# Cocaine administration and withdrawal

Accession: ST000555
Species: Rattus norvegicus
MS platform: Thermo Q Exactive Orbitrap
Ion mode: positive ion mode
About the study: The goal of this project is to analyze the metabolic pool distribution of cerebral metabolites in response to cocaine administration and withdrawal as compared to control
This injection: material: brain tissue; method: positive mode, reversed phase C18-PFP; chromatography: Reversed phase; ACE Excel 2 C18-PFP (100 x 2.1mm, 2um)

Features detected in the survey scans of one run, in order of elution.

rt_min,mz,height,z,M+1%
0.97,360.6,7.3e4,-,-
0.98,486.9,1.2e5,1,30
0.98,388.9,5.3e4,1,22
0.98,263.0,3.1e4,-,-
0.98,265.1,5.1e4,1,24
0.98,311.8,4.2e4,-,-
0.98,233.1,4.1e4,-,-
0.99,261.9,7.9e4,-,-
0.99,425.1,5.1e4,1,19
1.00,157.2,4.6e4,-,-
1.00,219.1,1.4e5,1,23
1.00,286.1,7.3e4,-,-
1.00,242.6,6.3e4,-,-
1.00,238.1,3.1e4,-,-
1.01,946.1,5.6e4,1,53
1.01,182.0,3.5e4,-,-
1.01,274.0,3.5e4,-,-
1.01,648.8,3.1e4,-,-
1.02,148.1,7.5e4,-,-
1.03,845.4,1.3e5,-,-
1.03,103.2,7.7e4,-,-
1.03,225.0,6.4e4,-,-
1.03,166.1,3.5e4,-,-
1.03,224.2,4.1e4,-,-
1.05,454.2,8.7e4,1,25
1.05,810.9,8.5e4,-,-
1.05,227.5,1.0e5,1,28
1.06,242.1,5.3e4,-,-
1.06,184.1,3.9e4,-,-
1.06,117.2,3.2e4,-,-
1.06,335.9,3.1e4,-,-
1.07,229.8,5.6e4,1,21
1.07,258.7,3.4e4,-,-
1.07,280.8,3.3e4,-,-
1.07,200.1,3.0e4,-,-
1.08,203.2,9.6e4,-,-
1.08,192.2,4.6e4,-,-
1.09,178.1,4.6e4,-,-
1.09,843.2,4.3e4,-,-
1.09,305.2,3.9e4,-,-
1.09,852.1,3.6e4,-,-
1.09,292.2,3.3e4,-,-
1.10,186.1,1.0e5,-,-
1.10,671.6,1.0e5,-,-
1.10,503.7,9.9e4,-,-
1.10,352.8,9.7e4,1,34
1.10,849.2,3.7e4,-,-
1.10,521.6,3.1e4,-,-
1.10,841.1,6.2e4,1,26
1.10,924.9,4.8e4,-,-
1.10,839.2,4.6e4,-,-
1.11,993.1,8.3e4,1,52
1.11,916.3,5.9e4,1,34
1.11,327.8,5.5e4,-,-
1.11,487.6,5.0e4,-,-
1.11,981.1,4.9e4,1,80
1.11,107.2,1.2e5,-,-
1.11,656.5,1.0e5,-,-
1.11,136.2,1.0e5,-,-
1.11,304.0,8.6e4,-,-
1.11,655.6,7.4e4,-,-
1.11,213.0,4.9e4,-,-
1.11,999.6,3.4e4,-,-
1.11,823.3,3.2e4,-,-
1.12,652.9,7.1e4,1,49
1.12,485.7,5.5e4,1,46
1.12,303.1,4.8e4,-,-
1.12,821.5,3.7e4,-,-
1.12,988.8,3.6e4,-,-
1.12,212.3,3.2e4,-,-
1.12,300.8,1.4e5,-,-
1.12,198.1,1.1e5,-,-
1.12,293.9,5.2e4,-,-
1.12,133.2,5.0e4,-,-
1.12,898.5,3.8e4,1,85
1.13,990.2,8.8e4,-,-
1.13,261.2,6.5e4,-,-
1.13,296.2,5.9e4,-,-
1.13,289.0,4.8e4,-,-
1.14,454.1,1.2e5,1,22
1.14,285.9,9.4e4,1,19
1.14,349.9,6.1e4,1,38
1.14,262.1,6.1e4,-,-
1.14,215.2,5.7e4,-,-
1.14,375.3,5.0e4,-,-
1.14,472.6,3.7e4,-,-
1.14,315.8,3.4e4,-,-
1.14,307.1,3.0e4,-,-
1.14,415.7,1.0e5,1,16
1.14,250.1,9.6e4,1,24
1.14,258.2,7.2e4,-,-
1.14,224.2,5.0e4,-,-
1.14,238.1,4.0e4,-,-
1.14,497.5,3.2e4,1,31
1.15,189.2,3.3e4,-,-
1.16,194.9,5.4e4,-,-
1.16,80.3,5.5e4,-,-
1.16,88.2,4.7e4,-,-
1.17,89.3,3.5e4,-,-
1.19,227.5,6.4e4,-,-
1.19,162.1,5.9e4,-,-
1.19,209.9,3.2e4,-,-
1.20,286.4,7.6e4,-,-
1.20,324.0,6.8e4,-,-
1.22,666.5,1.2e5,-,-
1.22,675.8,7.3e4,-,-
1.22,211.1,4.0e4,-,-
1.22,684.4,4.0e4,-,-
1.22,677.5,3.7e4,1,36
1.22,685.3,3.3e4,1,36
1.22,675.1,7.8e4,-,-
1.22,648.8,7.4e4,1,31
1.22,738.3,7.1e4,-,-
1.22,758.5,3.4e4,-,-
1.23,666.9,1.0e5,1,14
1.23,756.0,1.0e5,1,32
1.23,729.8,4.6e4,1,31
1.23,255.3,3.2e4,-,-
1.24,739.7,1.3e5,1,14
1.24,837.1,1.1e5,-,-
1.24,756.8,9.3e4,-,-
1.24,460.0,7.0e4,1,29
1.24,810.9,4.8e4,1,83
1.24,819.4,4.1e4,-,-
1.24,811.3,3.5e4,-,-
1.25,837.8,1.1e5,-,-
1.25,325.0,8.6e4,1,16
1.25,901.7,7.6e4,1,19
1.25,341.9,7.0e4,1,15
1.25,918.3,6.9e4,1,41
1.25,991.3,6.3e4,-,-
1.25,990.5,4.5e4,1,64
1.25,847.0,4.1e4,1,44
1.25,999.1,3.8e4,-,-
1.25,896.5,3.0e4,1,47
1.25,928.1,3.0e4,1,31
1.25,971.9,1.4e5,1,43
1.25,909.7,1.4e5,1,30
1.25,905.4,6.6e4,-,-
1.25,896.0,4.6e4,-,-
1.25,896.8,4.5e4,-,-
1.25,892.8,3.2e4,-,-
1.25,999.3,3.0e4,-,-
1.26,985.6,1.3e5,1,28
1.26,977.2,1.1e5,1,51
1.26,982.4,1.0e5,1,13
1.26,904.7,7.4e4,-,-
1.26,360.2,7.0e4,-,-
1.26,966.5,4.1e4,-,-
1.26,184.2,3.1e4,-,-
1.27,317.3,6.2e4,-,-
1.27,476.6,4.6e4,-,-
1.27,982.0,6.3e4,-,-
1.27,478.2,5.5e4,1,22
1.27,304.2,4.1e4,-,-
1.28,269.2,1.2e5,1,25
1.28,146.3,9.3e4,-,-
1.28,330.8,7.8e4,-,-
1.28,177.1,6.0e4,-,-
1.28,138.4,5.2e4,-,-
1.28,442.1,4.0e4,1,27
1.28,204.2,3.8e4,-,-
1.28,328.2,3.4e4,-,-
1.28,376.1,9.4e4,1,18
1.28,253.2,6.5e4,1,30
1.28,369.0,6.1e4,-,-
1.28,200.1,3.7e4,-,-
1.28,172.2,3.6e4,-,-
1.28,354.8,3.4e4,-,-
1.29,279.3,1.2e5,-,-
1.29,387.1,1.0e5,1,21
1.29,353.0,6.5e4,-,-
1.29,369.8,3.5e4,-,-
1.30,298.1,4.0e4,-,-
1.30,213.1,3.4e4,-,-
1.30,96.2,6.5e4,-,-
1.30,238.1,6.3e4,-,-
1.30,161.3,5.4e4,-,-
1.31,190.1,1.4e5,1,16
1.31,193.1,5.8e4,-,-
1.31,157.2,3.8e4,-,-
1.31,373.4,3.3e4,-,-
1.31,189.2,3.2e4,-,-
1.31,194.2,3.2e4,-,-
1.32,375.1,1.3e5,-,-
1.32,487.9,1.2e5,-,-
1.32,261.9,7.0e4,-,-
1.32,385.1,3.6e4,-,-
1.32,330.0,1.3e5,-,-
1.32,371.0,1.2e5,1,29
1.32,592.7,1.1e5,1,28
1.32,533.8,1.1e5,1,24
1.32,749.3,4.4e4,-,-
1.32,592.0,3.7e4,-,-
1.32,548.7,3.6e4,1,52
1.32,140.2,3.5e4,-,-
1.33,269.2,1.2e5,-,-
1.33,672.6,9.8e4,-,-
1.33,428.4,8.0e4,-,-
1.33,113.2,6.6e4,-,-
1.33,607.5,6.3e4,1,39
1.33,261.3,4.9e4,-,-
1.33,425.6,3.3e4,-,-
1.34,364.0,8.1e4,-,-
1.34,348.9,5.9e4,1,23
1.34,205.2,4.7e4,-,-
1.34,206.1,4.2e4,-,-
1.34,203.1,3.3e4,-,-
1.35,278.1,7.3e4,-,-
1.35,400.0,5.2e4,-,-
1.35,201.2,5.1e4,-,-
1.36,361.1,1.2e5,1,22
1.36,255.4,7.5e4,-,-
1.36,387.1,4.8e4,-,-
1.36,510.1,4.6e4,1,34
1.36,386.4,3.4e4,-,-
1.36,232.1,3.2e4,-,-
1.36,199.1,3.1e4,-,-
1.37,136.1,1.2e5,-,-
1.37,383.0,9.8e4,1,24
1.37,151.1,8.3e4,-,-
1.37,101.2,3.5e4,-,-
1.37,293.8,3.1e4,-,-
1.38,180.2,8.3e4,-,-
1.38,226.2,3.9e4,-,-
1.38,567.7,3.6e4,1,22
1.38,189.2,3.3e4,-,-
1.38,311.1,6.3e4,-,-
1.38,218.1,5.0e4,-,-
1.38,233.2,5.0e4,-,-
1.38,288.3,3.7e4,-,-
1.39,485.7,4.5e4,-,-
1.40,230.2,3.3e4,-,-
1.40,388.1,3.0e4,-,-
1.40,259.1,1.0e5,-,-
1.40,690.7,3.8e4,-,-
1.41,208.1,4.9e4,-,-
1.41,100.2,3.1e4,-,-
1.42,117.2,4.5e4,-,-
1.42,219.2,4.5e4,-,-
1.42,359.9,4.3e4,-,-
1.42,343.1,4.2e4,1,26
1.42,176.2,4.1e4,-,-
1.42,304.2,3.8e4,-,-
1.42,289.0,3.7e4,-,-
1.42,423.7,6.1e4,-,-
1.42,149.1,5.7e4,-,-
1.42,247.2,4.7e4,-,-
1.42,317.1,3.8e4,-,-
1.43,275.3,5.9e4,-,-
1.44,96.4,9.7e4,-,-
1.44,313.5,3.4e4,-,-
1.44,191.9,1.3e5,1,18
1.44,248.9,4.7e4,-,-
1.44,294.1,4.6e4,-,-
1.44,299.8,3.5e4,-,-
1.44,479.7,3.1e4,-,-
1.45,700.0,6.4e4,1,28
1.45,511.9,5.8e4,-,-
1.45,943.8,5.2e4,-,-
1.45,577.9,5.1e4,-,-
1.45,236.0,4.8e4,-,-
1.45,333.9,4.3e4,1,31
1.46,406.9,1.1e5,1,21
1.46,105.2,9.6e4,-,-
1.46,237.1,5.1e4,-,-
1.46,299.3,4.8e4,-,-
1.46,204.4,3.1e4,-,-
1.46,288.3,6.6e4,-,-
1.46,350.9,6.4e4,-,-
1.47,220.1,1.3e5,-,-
1.47,391.1,5.4e4,-,-
1.47,186.1,5.3e4,-,-
1.47,152.2,4.7e4,-,-
1.47,215.2,3.1e4,-,-
1.48,329.0,6.8e4,1,19
1.48,159.2,4.1e4,-,-
1.48,665.2,3.4e4,-,-
1.49,138.2,9.1e4,-,-
1.49,819.6,5.2e4,1,45
1.49,417.4,3.6e4,-,-
1.49,414.5,3.3e4,-,-
1.49,561.6,9.5e4,-,-
1.49,172.3,4.1e4,-,-
1.49,224.2,3.9e4,-,-
1.49,698.8,3.8e4,-,-
1.49,564.8,3.1e4,1,54
1.50,299.7,4.8e4,-,-
1.51,192.0,1.2e5,-,-
1.51,220.9,6.6e4,-,-
1.51,191.3,3.8e4,-,-
1.52,248.8,6.1e4,-,-
1.52,493.6,4.8e4,-,-
1.52,577.6,3.2e4,-,-
1.52,479.9,3.0e4,1,29
1.52,379.9,9.0e4,-,-
1.52,438.2,7.0e4,-,-
1.52,375.1,6.4e4,-,-
1.52,105.2,5.4e4,-,-
1.52,387.8,3.8e4,1,42
1.53,257.2,8.7e4,-,-
1.53,255.5,6.7e4,-,-
1.53,510.0,6.6e4,1,39
1.53,397.2,4.8e4,-,-
1.53,277.0,3.5e4,-,-
1.53,223.2,4.8e4,-,-
1.53,510.1,3.7e4,-,-
1.55,540.2,5.2e4,-,-
1.55,140.2,4.3e4,-,-
1.55,405.5,8.6e4,-,-
1.55,124.2,4.1e4,-,-
1.55,117.3,3.8e4,-,-
1.56,264.1,5.1e4,-,-
1.56,318.1,4.0e4,-,-
1.57,178.1,1.3e5,1,20
1.57,271.1,5.6e4,-,-
1.57,237.2,4.2e4,-,-
1.57,125.1,3.3e4,-,-
1.57,261.2,3.2e4,-,-
1.58,212.1,1.2e5,-,-
1.58,456.1,6.8e4,-,-
1.58,586.6,4.7e4,1,21
1.58,503.9,4.5e4,-,-
1.58,504.9,4.2e4,-,-
1.58,310.2,3.6e4,-,-
1.59,243.3,5.1e4,1,28
1.59,189.2,4.5e4,-,-
1.59,504.4,4.0e4,1,35
1.59,211.2,3.7e4,-,-
1.59,485.4,3.6e4,1,37
1.59,378.1,4.5e4,-,-
1.59,226.2,4.1e4,-,-
1.60,221.1,5.8e4,-,-
1.61,393.1,3.9e4,-,-
1.62,259.1,7.0e4,-,-
1.62,391.0,3.0e4,-,-
1.62,253.1,8.2e4,-,-
1.62,239.1,7.8e4,-,-
1.62,228.2,4.1e4,-,-
1.62,389.1,3.2e4,-,-
1.63,178.9,8.8e4,-,-
1.63,234.1,5.1e4,-,-
1.63,339.2,3.1e4,1,30
1.64,96.0,6.8e4,-,-
1.64,264.1,6.0e4,-,-
1.64,427.4,3.6e4,-,-
1.64,178.2,3.0e4,-,-
1.64,311.2,3.9e4,1,29
1.65,144.2,7.7e4,-,-
1.66,319.3,7.3e4,-,-
1.66,298.1,5.7e4,-,-
1.66,293.0,5.7e4,-,-
1.68,411.9,9.0e4,-,-
1.68,179.2,8.9e4,-,-
1.68,283.1,3.1e4,-,-
1.69,259.0,1.0e5,1,18
1.69,460.1,3.7e4,1,31
1.69,404.2,3.6e4,-,-
1.70,217.2,9.2e4,-,-
1.70,523.2,3.2e4,-,-
1.70,138.2,3.1e4,-,-
1.71,366.1,1.3e5,1,22
1.71,413.2,7.5e4,-,-
1.71,100.2,6.6e4,-,-
1.71,346.1,6.3e4,-,-
1.71,414.1,5.0e4,1,29
1.71,213.1,3.5e4,-,-
1.71,423.1,3.2e4,-,-
1.71,311.2,3.0e4,-,-
1.71,150.1,9.4e4,-,-
1.72,220.1,6.3e4,-,-
1.72,241.3,5.1e4,1,24
1.72,182.1,3.8e4,-,-
1.72,427.5,3.2e4,-,-
1.72,267.2,3.0e4,-,-
1.72,505.8,1.1e5,1,21
1.72,352.9,7.5e4,1,21
1.72,192.2,6.7e4,-,-
1.72,485.4,5.8e4,1,31
1.73,243.2,1.1e5,1,23
1.73,418.1,3.1e4,-,-
1.74,385.1,3.2e4,-,-
1.75,301.0,1.3e5,-,-
1.75,216.1,9.9e4,-,-
1.75,384.8,4.6e4,-,-
1.76,186.1,9.5e4,-,-
1.76,173.1,3.5e4,-,-
1.77,201.1,7.8e4,-,-
1.77,305.7,5.1e4,-,-
1.77,184.1,5.0e4,-,-
1.77,202.1,4.2e4,-,-
1.77,250.2,1.1e5,-,-
1.77,357.7,3.4e4,-,-
1.79,167.1,1.1e5,-,-
1.79,248.2,3.2e4,-,-
1.79,222.2,3.6e4,-,-
1.79,237.1,3.5e4,-,-
1.80,458.0,3.9e4,-,-
1.81,193.2,3.0e4,-,-
1.81,279.2,8.2e4,-,-
